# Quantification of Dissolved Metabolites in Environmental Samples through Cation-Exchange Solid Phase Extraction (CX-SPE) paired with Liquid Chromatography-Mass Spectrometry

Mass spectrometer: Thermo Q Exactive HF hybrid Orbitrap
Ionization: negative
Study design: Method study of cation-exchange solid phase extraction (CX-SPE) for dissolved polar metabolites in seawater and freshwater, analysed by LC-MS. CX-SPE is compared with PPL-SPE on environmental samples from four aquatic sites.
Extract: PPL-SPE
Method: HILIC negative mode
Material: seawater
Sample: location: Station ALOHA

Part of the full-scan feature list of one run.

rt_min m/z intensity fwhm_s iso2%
2.97 185.154 4.0e4 23 -
2.99 221.082 3.7e4 25 -
3.01 61.017 1.4e5 9 -
3.01 222.970 4.6e4 6 -
3.01 155.071 4.3e4 16 -
3.02 348.755 9.1e4 7 -
3.02 350.753 6.9e4 10 -
3.04 249.970 1.4e5 290 -
3.07 94.997 4.6e4 36 -
3.07 223.073 3.9e4 10 -
3.08 196.910 6.0e4 12 -
3.08 140.985 4.5e4 12 -
3.12 128.054 1.0e5 13 -
3.12 169.053 7.2e4 20 -
3.13 251.114 6.1e4 11 -
3.13 301.094 4.0e4 42 -
3.15 61.027 7.6e4 39 -
3.15 130.057 5.1e4 14 -
3.15 124.039 4.0e4 15 -
3.15 172.142 3.8e4 9 -
3.15 94.963 3.7e4 10 -
3.15 117.928 3.7e4 21 -
3.16 158.047 9.1e4 13 -
3.16 164.046 7.9e4 21 -
3.16 134.059 7.4e4 8 -
3.16 196.025 6.4e4 146 -
3.16 212.019 6.1e4 16 -
3.16 100.003 4.5e4 29 -
3.16 88.039 4.1e4 24 -
3.16 133.991 3.9e4 12 -
3.16 218.068 3.8e4 23 -
3.18 167.053 1.1e5 8 -
3.18 293.115 4.8e4 44 -
3.18 227.442 4.3e4 22 -
3.18 141.066 4.3e4 21 -
3.18 164.057 4.1e4 8 -
3.19 141.091 4.0e4 11 -
3.19 131.064 3.8e4 8 -
3.21 110.043 9.7e4 8 -
3.21 146.054 4.8e4 17 -
3.21 126.055 4.6e4 7 -
3.21 178.073 4.2e4 19 -
3.21 328.156 3.9e4 29 -
3.21 339.146 3.8e4 14 -
3.21 153.066 3.8e4 36 -
3.21 253.084 3.8e4 14 -
3.24 123.067 1.5e5 8 -
3.26 167.053 1.0e5 7 -
3.29 185.009 8.1e4 8 -
3.29 93.020 3.8e4 9 -
3.29 205.050 3.7e4 31 -
3.30 90.009 2.7e5 11 -
3.30 108.056 2.5e5 9 -
3.30 177.078 2.4e5 7 -
3.30 198.078 2.4e5 18 -
3.30 144.056 2.4e5 9 -
3.30 93.008 2.2e5 15 -
3.30 172.062 2.2e5 15 -
3.30 116.024 2.1e5 8 -
3.30 173.083 2.1e5 18 -
3.30 149.046 2.0e5 8 -
3.30 146.072 2.0e5 23 -
3.30 108.019 1.9e5 7 -
3.30 89.013 1.9e5 10 -
3.30 121.040 1.8e5 21 -
3.30 135.067 1.8e5 18 -
3.30 161.083 1.7e5 15 -
3.30 134.071 1.7e5 8 -
3.30 162.078 1.6e5 7 -
3.30 119.061 1.6e5 11 -
3.30 123.067 1.5e5 4 -
3.30 69.008 1.5e5 4 -
3.30 190.073 1.5e5 21 -
3.30 225.089 1.5e5 14 -
3.30 210.078 1.4e5 12 -
3.30 161.046 1.3e5 22 -
3.30 119.024 1.2e5 17 -
3.30 104.024 1.2e5 8 -
3.30 160.062 1.2e5 17 -
3.30 146.035 1.2e5 24 -
3.30 188.094 1.1e5 11 -
3.30 76.987 9.4e4 8 -
3.30 164.082 9.4e4 16 -
3.30 94.040 9.3e4 13 -
3.30 227.105 8.8e4 6 -
3.30 191.094 8.3e4 20 -
3.30 188.057 8.2e4 15 -
3.30 176.057 6.9e4 28 -
3.30 229.084 6.3e4 17 -
3.30 117.020 6.0e4 11 -
3.30 176.046 4.9e4 26 -
3.30 96.044 4.8e4 64 -
3.30 158.035 4.7e4 28 -
3.30 257.116 4.6e4 25 -
3.30 177.041 4.6e4 8 -
3.30 168.077 4.5e4 11 -
3.30 124.039 4.5e4 19 -
3.30 112.051 4.2e4 14 -
3.32 61.017 1.6e5 8 -
3.32 156.056 1.4e5 7 -
3.32 160.051 1.4e5 22 -
3.32 142.040 9.6e4 9 -
3.32 115.029 9.0e4 14 -
3.32 237.089 9.0e4 9 -
3.32 174.067 8.1e4 10 -
3.32 155.035 7.7e4 18 -
3.32 169.052 6.6e4 17 -
3.32 147.056 6.2e4 25 -
3.32 179.057 6.2e4 10 -
3.32 241.084 6.0e4 41 -
3.32 178.062 5.3e4 18 -
3.32 267.100 5.2e4 57 -
3.32 180.078 4.8e4 14 -
3.32 222.078 4.3e4 7 -
3.32 269.067 3.9e4 15 -
3.32 192.089 3.8e4 12 -
3.33 212.017 5.0e4 23 -
3.33 231.051 4.3e4 17 -
3.33 267.088 4.0e4 21 -
3.35 87.008 1.5e5 331 -
3.35 148.062 8.8e4 9 -
3.35 109.051 7.8e4 15 -
3.35 147.031 5.9e4 23 -
3.35 149.083 5.7e4 12 -
3.35 193.073 5.1e4 23 -
3.35 137.071 5.1e4 21 -
3.35 108.045 4.9e4 42 -
3.35 61.010 4.5e4 26 -
3.35 126.066 4.2e4 8 -
3.35 149.054 4.2e4 21 -
3.37 93.045 2.2e5 47 -
3.37 79.956 2.0e5 71 -
3.37 151.062 8.3e4 10 -
3.37 146.046 6.0e4 22 -
3.37 287.078 4.1e4 22 -
3.37 230.068 4.1e4 34 -
3.40 61.036 6.0e4 23 -
3.40 218.105 4.8e4 22 -
3.40 97.028 4.3e4 94 -
3.40 283.120 3.9e4 7 -
3.41 61.017 1.2e5 10 -
3.41 136.991 8.3e4 22 -
3.41 129.091 7.7e4 275 -
3.41 129.055 6.8e4 91 -
3.41 61.027 6.7e4 13 -
3.41 266.917 4.6e4 7 -
3.41 367.141 4.0e4 39 -
3.41 134.972 3.9e4 14 -
3.41 279.099 3.8e4 63 -
3.41 94.004 3.7e4 18 -
3.41 87.019 3.7e4 86 -
3.41 108.995 3.7e4 18 -
3.43 473.284 9.2e4 87 -
3.43 94.997 5.1e4 74 -
3.43 260.130 4.7e4 33 -
3.43 307.131 4.5e4 32 -
3.43 273.099 4.3e4 87 -
3.43 315.110 4.0e4 8 -
3.43 287.114 4.0e4 42 -
3.43 293.115 3.9e4 29 -
3.44 212.132 6.4e4 67 -
3.44 147.019 4.9e4 100 -
3.46 127.039 9.7e4 17 -
3.46 217.909 7.6e4 9 -
3.46 162.959 5.6e4 61 -
3.46 228.205 4.0e4 50 -
3.46 309.099 3.8e4 8 -
3.48 196.065 9.8e4 83 -
3.48 318.830 6.9e4 10 -
3.48 248.080 4.9e4 7 -
3.48 250.145 4.0e4 21 -
3.49 219.908 8.9e4 9 -
3.49 316.832 6.3e4 10 -
3.49 227.438 4.7e4 34 -
3.49 83.049 4.5e4 14 -
3.51 111.008 4.5e4 64 -
3.51 155.071 4.2e4 16 -
3.51 141.066 3.8e4 11 -
3.54 94.962 4.3e4 84 -
3.56 61.001 1.4e5 7 -
3.56 228.051 6.6e4 35 -
3.57 90.009 2.5e5 18 -
3.57 183.067 1.1e5 5 -
3.57 173.960 6.6e4 6 -
3.57 232.084 5.8e4 16 -
3.57 109.941 5.5e4 104 -
3.57 169.025 5.4e4 7 -
3.57 158.035 5.0e4 11 -
3.57 146.055 4.3e4 31 -
3.57 195.067 4.3e4 37 -
3.57 267.088 4.0e4 5 -
3.59 95.060 5.9e4 26 -
3.59 176.057 5.2e4 14 -
3.59 220.928 4.7e4 12 -
3.59 252.101 4.6e4 27 -
3.59 218.105 4.3e4 8 -
3.60 108.019 2.4e5 6 -
3.60 149.046 2.1e5 6 -
3.60 134.072 2.0e5 5 -
3.60 162.078 1.9e5 6 -
3.60 67.029 1.9e5 18 -
3.60 123.067 1.8e5 6 -
3.60 160.051 1.7e5 6 -
3.60 104.024 1.3e5 8 -
3.60 152.046 1.3e5 5 -
3.60 174.078 1.2e5 10 -
3.60 79.029 1.2e5 9 -
3.60 137.046 8.3e4 7 -
3.60 94.040 8.2e4 17 -
3.60 141.074 8.2e4 20 -
3.60 107.037 8.2e4 8 -
3.60 193.073 7.3e4 16 -
3.60 229.084 6.6e4 16 -
3.60 187.073 6.6e4 25 -
3.60 121.059 6.1e4 7 -
3.60 223.074 6.0e4 14 -
3.60 176.046 5.5e4 5 -
3.60 218.930 4.7e4 11 -
3.60 154.062 4.6e4 14 -
3.60 101.035 4.4e4 84 -
3.60 137.071 4.3e4 8 -
3.60 244.084 4.1e4 8 -
3.60 177.041 4.1e4 16 -
3.60 125.071 3.8e4 6 -
3.60 227.068 3.7e4 6 -
3.62 187.097 1.3e5 15 -
3.62 146.046 5.2e4 9 -
3.62 165.041 5.0e4 66 -
3.63 321.110 4.6e4 97 -
3.63 189.041 4.2e4 33 -
3.63 299.078 3.8e4 65 -
3.65 167.053 1.0e5 24 -
3.65 170.082 4.2e4 46 -
3.66 194.906 8.8e4 142 -
3.66 250.885 7.8e4 12 -
3.66 61.027 7.1e4 21 -
3.66 203.012 5.4e4 15 -
3.66 127.076 4.7e4 23 -
3.66 310.130 4.5e4 18 -
3.66 313.094 4.2e4 46 -
3.66 245.104 3.8e4 6 -
3.66 283.094 3.8e4 8 -
3.68 259.083 1.1e5 56 -
3.68 159.030 6.4e4 31 -
3.68 122.024 3.8e4 7 -
3.70 155.071 9.8e4 7 -
3.70 183.030 4.9e4 7 -
3.70 297.099 4.7e4 40 -
3.73 158.948 9.4e4 13 -
3.73 185.009 8.3e4 6 -
3.73 76.003 8.0e4 12 -
3.73 153.030 7.6e4 8 -
3.73 176.082 7.2e4 10 -
3.73 130.990 7.1e4 12 -
3.73 94.004 5.7e4 13 -
3.73 295.120 4.5e4 22 -
3.73 180.078 4.5e4 12 -
3.73 365.125 4.3e4 17 -
3.73 115.050 4.1e4 13 -
3.73 337.130 3.8e4 18 -
3.73 139.937 3.7e4 36 -
3.74 207.088 1.0e5 20 -
3.74 103.039 7.4e4 15 -
3.74 257.104 6.3e4 33 -
3.74 108.045 5.6e4 30 -
3.74 381.120 5.1e4 15 -
3.74 167.034 4.9e4 6 -
3.74 285.271 4.4e4 38 -
3.74 217.109 4.2e4 84 -
3.74 168.066 3.8e4 6 -
3.74 420.171 3.8e4 8 -
3.76 194.076 1.6e5 39 -
3.76 95.951 1.5e5 7 -
3.76 179.057 7.1e4 18 -
3.76 61.998 6.7e4 8 -
3.76 269.116 3.7e4 38 -
3.76 139.003 3.7e4 9 -
3.77 202.073 1.5e5 12 -
3.77 191.093 8.1e4 8 -
3.77 243.100 7.7e4 42 -
3.77 188.986 6.2e4 5 -
3.77 187.073 5.4e4 9 -
3.77 201.089 5.2e4 9 -
3.77 218.105 5.2e4 7 -
3.77 149.083 5.1e4 12 -
3.79 93.008 1.8e5 8 -
3.79 116.024 1.5e5 8 -
3.79 267.088 4.1e4 20 -
3.81 245.067 9.7e4 10 -
3.81 270.099 5.4e4 8 -
3.81 337.105 5.0e4 71 -
3.81 325.130 4.8e4 16 -
3.81 295.094 4.5e4 37 -
3.81 281.115 4.4e4 66 -
3.81 158.035 4.3e4 12 -
3.82 115.039 2.3e5 56 -
3.82 102.055 1.2e5 346 -
3.82 61.017 1.2e5 24 -
3.82 61.027 6.9e4 8 -
3.82 309.110 4.8e4 96 -
3.82 341.125 4.7e4 28 -
3.82 170.046 4.5e4 14 -
3.82 269.249 4.4e4 30 -
3.82 307.094 4.3e4 33 -
3.82 195.082 4.2e4 9 -
3.82 309.135 4.1e4 7 -
3.82 329.125 3.7e4 18 -
3.85 198.004 1.7e5 5 -
3.85 232.925 1.1e5 88 -
3.85 61.036 6.3e4 10 -
3.85 198.954 5.2e4 93 -
3.85 189.041 4.2e4 6 -
3.87 258.922 7.3e4 57 -
3.87 166.957 5.1e4 102 -
3.87 180.066 3.9e4 8 -
3.87 140.985 3.8e4 38 -
3.88 227.434 4.8e4 26 -
3.90 122.035 2.1e5 6 -
3.90 61.002 2.0e5 11 -
3.90 297.110 4.9e4 41 -
3.90 228.070 4.0e4 29 -
3.90 147.056 4.0e4 16 -
3.90 257.116 3.9e4 10 -
3.93 154.050 3.9e4 8 -
3.93 155.001 3.8e4 16 -
3.95 61.998 7.4e4 36 -
3.96 170.082 3.7e4 62 -
3.98 168.030 2.0e5 21 -
3.98 167.053 1.1e5 35 -
3.98 226.010 4.3e4 45 -
3.98 277.145 4.2e4 9 -
3.98 116.959 4.0e4 20 -
3.98 250.145 3.9e4 9 -
3.99 61.027 6.9e4 18 -
3.99 94.997 3.9e4 7 -
4.01 471.944 3.7e4 10 -
4.03 124.040 6.0e4 26 -
4.03 235.939 4.7e4 17 -
4.03 93.045 4.4e4 14 -
4.03 134.972 4.4e4 26 -
4.04 219.088 5.8e4 36 -
4.04 170.101 4.9e4 28 -
4.04 386.183 4.1e4 11 -
4.06 218.105 5.1e4 17 -
4.06 212.016 4.6e4 11 -
4.06 183.004 3.7e4 18 -
4.07 286.913 7.7e4 87 -
4.07 146.024 7.0e4 62 -
4.07 201.040 6.2e4 38 -
4.07 153.030 5.3e4 36 -
4.09 210.932 8.8e4 104 -
4.09 293.115 4.4e4 28 -
4.09 233.103 4.2e4 58 -
4.10 233.941 5.2e4 18 -
4.10 136.862 3.8e4 24 -
4.12 66.009 2.7e5 6 -
4.12 89.013 1.9e5 4 -
4.12 146.035 1.3e5 5 -
4.12 201.089 5.7e4 22 -
4.12 189.089 4.7e4 8 -
4.12 157.011 4.2e4 32 -
4.14 76.987 1.1e5 10 -
4.14 113.032 3.7e4 9 -
4.15 265.158 4.9e4 60 -
4.17 420.171 4.4e4 30 -
4.17 151.039 4.2e4 82 -
4.17 148.113 4.1e4 15 -
4.20 144.975 4.4e4 8 -
4.20 171.831 4.1e4 30 -
4.21 214.082 1.6e5 9 -
4.21 244.084 4.7e4 13 -
4.21 115.050 4.3e4 8 -
4.21 164.065 4.1e4 8 -
4.23 61.017 2.4e5 11 -
4.23 61.001 1.9e5 8 -
4.23 61.027 8.2e4 12 -
4.23 313.932 4.0e4 21 -
4.23 166.014 3.9e4 17 -
4.26 212.019 4.8e4 10 -
4.28 248.080 5.2e4 25 -
4.28 241.218 5.1e4 113 -
4.28 94.963 3.9e4 14 -
4.29 238.128 6.9e4 63 -
4.31 127.076 4.2e4 23 -
4.31 88.003 4.2e4 29 -
4.31 301.094 3.7e4 25 -
4.32 275.078 4.3e4 15 -
4.34 146.046 6.4e4 15 -
4.34 178.073 4.8e4 19 -
4.34 283.083 3.7e4 10 -
4.36 93.008 2.3e5 16 -
4.36 108.019 2.1e5 6 -
4.36 69.008 1.8e5 6 -
4.36 76.987 1.2e5 9 -
4.36 104.024 1.2e5 6 -
4.36 107.037 8.6e4 22 -
4.36 134.972 4.8e4 35 -
4.36 125.899 4.3e4 58 -
4.36 88.039 3.8e4 76 -
4.37 134.072 2.0e5 6 -
